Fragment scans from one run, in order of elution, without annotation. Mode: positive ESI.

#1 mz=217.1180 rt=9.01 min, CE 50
70.0650: 100

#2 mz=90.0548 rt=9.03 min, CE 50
44.0494: 100
90.0549: 5

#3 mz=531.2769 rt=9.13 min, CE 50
70.0649: 100
187.1107: 14
113.9736: 12
223.0461: 12

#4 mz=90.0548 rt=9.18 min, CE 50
44.0494: 100
90.0548: 5

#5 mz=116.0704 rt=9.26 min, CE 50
70.0650: 100
116.0705: 23

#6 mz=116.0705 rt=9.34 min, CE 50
70.0650: 100
116.0705: 22

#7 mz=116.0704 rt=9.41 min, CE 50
70.0650: 100
116.0705: 24

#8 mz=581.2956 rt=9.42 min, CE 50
70.0650: 100
551.6838: 58
439.4150: 54
132.1455: 45

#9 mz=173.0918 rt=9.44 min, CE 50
70.0650: 100
173.0919: 5

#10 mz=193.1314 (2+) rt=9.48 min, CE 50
70.0650: 100
228.4239: 26
86.0963: 13
175.1196: 12
60.0557: 6
288.2040: 6
116.0708: 4

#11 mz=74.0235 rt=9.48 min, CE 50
56.0494: 100
57.0334: 40
44.0494: 7
74.0236: 4

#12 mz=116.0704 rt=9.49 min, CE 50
70.0650: 100
116.0705: 24

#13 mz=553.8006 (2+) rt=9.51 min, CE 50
143.1179: 100
127.0866: 57
228.4218: 56
187.1080: 50
155.0817: 39
936.4802: 34
183.1492: 22
835.4773: 22
244.1290: 19
821.4651: 18

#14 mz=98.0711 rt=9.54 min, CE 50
70.0651: 100
55.0178: 51

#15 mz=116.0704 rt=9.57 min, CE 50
70.0650: 100
116.0705: 22

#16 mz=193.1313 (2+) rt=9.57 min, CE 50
70.0650: 100
228.4302: 18
86.0961: 16
175.1189: 15
228.3980: 9
288.2013: 7
60.0553: 5
116.0706: 4
68.4474: 3
158.0915: 3

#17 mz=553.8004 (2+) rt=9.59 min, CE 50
228.4185: 100
143.1182: 81
127.0869: 74
155.0817: 60
187.1082: 60
936.4893: 50
835.4774: 37
920.4961: 23
115.0866: 20
244.1280: 19

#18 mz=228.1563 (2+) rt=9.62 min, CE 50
70.0650: 100
84.0807: 16
183.1490: 7
86.0963: 6
244.1656: 5
71.0683: 5
130.0861: 5
147.1127: 5
129.1022: 4
211.1438: 3

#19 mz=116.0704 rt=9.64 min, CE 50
70.0650: 100
116.0705: 24

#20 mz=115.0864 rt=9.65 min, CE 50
70.0650: 100
115.0864: 8

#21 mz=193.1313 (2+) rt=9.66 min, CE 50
70.0650: 100
86.0963: 16
228.4282: 14
175.1188: 13
136.0755: 10
288.2028: 9
116.0707: 4
228.3965: 4
110.0715: 3

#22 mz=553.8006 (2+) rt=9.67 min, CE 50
143.1182: 100
936.4941: 81
127.0869: 68
155.0818: 57
228.4064: 47
187.1093: 41
115.0868: 25
683.0336: 23
290.1000: 23

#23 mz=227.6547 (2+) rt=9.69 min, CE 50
70.0650: 100
84.0807: 15
183.1490: 7
86.0963: 7
244.1657: 6
147.1127: 5
129.1020: 5
130.0862: 5

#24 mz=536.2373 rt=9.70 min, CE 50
70.0652: 100
346.3448: 31
378.9774: 28
117.9852: 26

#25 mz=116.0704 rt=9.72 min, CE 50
70.0650: 100
116.0705: 22

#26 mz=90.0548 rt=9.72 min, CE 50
44.0494: 100
90.0549: 5

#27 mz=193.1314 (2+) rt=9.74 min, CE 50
70.0650: 100
86.0964: 17
175.1188: 16
288.2027: 10
60.0555: 5
116.0706: 5
158.0926: 3

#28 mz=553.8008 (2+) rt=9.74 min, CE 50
143.1179: 100
155.0816: 69
127.0868: 61
936.4866: 59
187.1082: 59
228.4253: 46
835.4737: 28
244.1302: 26
115.0870: 20
183.1487: 19

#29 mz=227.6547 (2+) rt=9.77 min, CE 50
70.0650: 100
84.0807: 15
183.1490: 8
86.0963: 8
244.1656: 6
129.1021: 5
147.1127: 5
130.0861: 5

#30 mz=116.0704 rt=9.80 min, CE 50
70.0650: 100
116.0705: 22

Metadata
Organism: Escherichia coli
Instrument: Thermo Orbitrap Exploris 240
Sample: strain: clinical isolate; dose: 4x MIC; time: 0 h; material: culture supernatant
Title: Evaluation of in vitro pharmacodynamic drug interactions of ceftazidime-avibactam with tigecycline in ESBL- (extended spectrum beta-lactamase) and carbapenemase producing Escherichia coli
